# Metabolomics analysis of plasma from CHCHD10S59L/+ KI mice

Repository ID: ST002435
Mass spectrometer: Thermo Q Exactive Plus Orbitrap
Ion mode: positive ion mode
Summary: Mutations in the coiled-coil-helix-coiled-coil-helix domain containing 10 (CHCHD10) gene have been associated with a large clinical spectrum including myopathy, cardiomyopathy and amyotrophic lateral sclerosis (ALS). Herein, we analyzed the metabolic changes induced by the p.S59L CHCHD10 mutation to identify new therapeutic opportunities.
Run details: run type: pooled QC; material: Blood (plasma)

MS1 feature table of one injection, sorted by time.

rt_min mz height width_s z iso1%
7.08 151.116 7.0e5 17 - -
7.08 128.071 1.9e6 431 - -
7.08 798.603 6.1e5 6 - -
7.08 86.061 6.0e5 23 - -
7.09 147.085 5.4e5 26 - -
7.10 149.101 1.0e6 35 - -
7.11 162.076 1.3e6 35 - -
7.11 823.547 2.9e6 15 - -
7.11 125.000 2.2e6 8 - -
7.11 150.059 1.9e6 5 - -
7.11 772.624 6.9e5 5 - -
7.11 185.077 5.7e5 5 - -
7.11 770.608 5.6e5 4 - -
7.11 106.087 1.9e6 4 - -
7.11 98.985 1.7e6 4 - -
7.11 770.572 1.0e6 8 - -
7.12 775.606 8.5e5 4 - -
7.12 72.082 5.8e5 7 - -
7.14 116.071 2.2e6 2 - -
7.14 134.082 2.0e6 6 - -
7.14 125.000 1.7e6 1 - -
7.14 343.296 1.4e6 7 - -
7.14 794.510 1.2e6 7 1 51
7.15 381.252 9.5e5 5 - -
7.15 810.545 7.7e5 3 1 55
7.15 771.576 5.7e5 8 - -
7.15 72.082 7.3e5 3 - -
7.16 807.564 7.6e5 9 - -
7.16 166.087 6.1e5 33 - -
7.17 757.560 3.6e6 11 - -
7.17 83.061 1.0e6 2 - -
7.17 118.087 2.6e6 11 - -
7.18 106.087 1.4e6 2 - -
7.18 83.061 1.1e6 3 - -
7.19 125.000 2.8e6 3 - -
7.19 98.985 2.0e6 3 - -
7.19 864.516 6.6e5 7 - -
7.19 122.097 1.3e6 9 - -
7.20 160.097 8.4e5 65 - -
7.20 826.599 4.8e5 6 - -
